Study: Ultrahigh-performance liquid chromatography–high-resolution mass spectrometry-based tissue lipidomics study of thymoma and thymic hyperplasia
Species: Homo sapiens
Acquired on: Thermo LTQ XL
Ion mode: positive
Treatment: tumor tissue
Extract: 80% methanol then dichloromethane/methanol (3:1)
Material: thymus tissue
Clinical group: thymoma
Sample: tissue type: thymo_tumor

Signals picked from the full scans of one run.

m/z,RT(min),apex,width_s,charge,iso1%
827.573,11.09,1.9e4,31,-,-
776.577,11.09,1.3e4,28,-,-
788.383,11.09,1.3e4,5,-,-
200.099,11.11,2.2e4,7,-,-
429.511,11.11,1.4e4,5,-,-
760.621,11.12,3.4e4,22,1,48
788.443,11.12,1.3e4,17,-,-
789.736,11.12,1.3e4,11,-,-
637.559,11.14,7.5e4,20,-,-
662.572,11.14,7.1e4,16,-,-
874.666,11.14,2.7e4,18,-,-
788.505,11.14,1.9e4,8,-,-
797.641,11.14,1.3e4,11,-,-
814.596,11.15,2.8e4,19,-,-
840.627,11.15,1.6e4,13,-,-
644.597,11.17,2.7e4,19,-,-
890.661,11.18,5.2e4,17,1,54
198.226,11.18,3.1e4,12,-,-
663.575,11.18,2.4e4,17,1,21
789.573,11.18,1.5e4,8,-,-
791.579,11.20,2.2e4,7,-,-
804.588,11.20,1.7e4,22,-,-
815.599,11.21,1.4e4,15,-,-
566.550,11.24,2.2e4,17,-,-
200.094,11.24,2.0e4,6,-,-
815.666,11.24,1.7e4,10,-,-
645.600,11.24,1.4e4,15,-,-
791.643,11.24,1.3e4,9,-,-
816.658,11.26,2.0e4,23,-,-
810.632,11.26,1.6e4,18,-,-
200.095,11.27,2.0e4,11,-,-
824.651,11.29,7.1e4,21,-,-
840.667,11.30,1.8e4,8,-,-
788.564,11.32,3.1e4,7,-,-
850.667,11.32,2.7e4,16,1,40
657.484,11.33,1.2e4,25,-,-
814.669,11.35,4.0e4,20,1,36
762.577,11.35,2.8e4,7,1,40
762.635,11.35,2.7e4,13,1,32
762.567,11.35,2.0e4,16,-,-
780.597,11.35,1.9e4,7,-,-
384.339,11.35,1.6e4,10,-,-
788.580,11.36,6.6e4,5,-,-
198.228,11.36,2.6e4,7,-,-
200.097,11.36,1.6e4,6,-,-
825.654,11.38,4.2e4,22,-,-
837.683,11.38,1.7e4,30,1,43
790.587,11.38,1.3e4,24,-,-
788.535,11.40,2.3e4,7,-,-
842.652,11.43,3.7e4,28,-,-
788.709,11.44,1.9e4,32,-,-
814.670,11.46,2.8e4,14,-,-
567.573,11.47,1.8e4,11,-,-
611.627,11.49,1.8e4,13,1,24
788.591,11.50,6.5e4,22,-,-
788.664,11.50,3.3e4,37,-,-
762.635,11.50,1.8e4,16,-,-
720.555,11.52,1.5e4,13,-,-
610.624,11.56,5.8e4,13,-,-
198.231,11.56,2.7e4,5,-,-
782.652,11.58,1.6e4,16,-,-
384.334,11.59,1.6e4,9,-,-
776.617,11.61,8.9e4,27,-,-
788.655,11.64,5.4e4,19,-,-
200.098,11.64,1.8e4,12,-,-
814.659,11.64,1.7e4,27,-,-
760.618,11.64,1.5e4,24,-,-
822.599,11.66,6.6e4,18,1,49
762.569,11.66,1.3e4,9,-,-
788.550,11.67,3.4e4,18,-,-
716.559,11.67,2.6e4,19,-,-
754.559,11.67,1.8e4,29,-,-
788.697,11.67,1.7e4,19,1,56
777.620,11.70,3.8e4,29,1,35
756.635,11.70,2.6e4,15,-,-
198.228,11.70,2.3e4,18,-,-
874.666,11.70,2.0e4,23,-,-
852.646,11.70,1.5e4,10,-,-
788.512,11.70,1.4e4,8,-,-
606.532,11.70,1.4e4,18,-,-
789.687,11.72,1.3e4,18,-,-
686.571,11.73,2.9e4,18,1,39
789.590,11.73,2.1e4,20,-,-
200.099,11.73,1.5e4,8,-,-
788.539,11.78,2.0e4,13,-,-
605.513,11.78,1.7e4,8,1,62
605.532,11.78,1.7e4,14,-,-
850.667,11.84,2.0e4,19,-,-
683.500,11.84,1.5e4,15,-,-
667.526,11.86,1.6e4,14,1,49
200.098,11.86,1.4e4,15,-,-
384.336,11.87,2.2e4,30,-,-
690.603,11.87,1.9e4,16,1,53
605.520,11.89,1.6e4,25,-,-
788.567,11.89,1.5e4,18,-,-
808.665,11.90,6.4e4,12,1,40
789.662,11.98,1.3e4,16,-,-
688.587,12.00,6.1e4,17,1,47
198.231,12.01,1.6e4,3,-,-
788.550,12.06,1.9e4,21,-,-
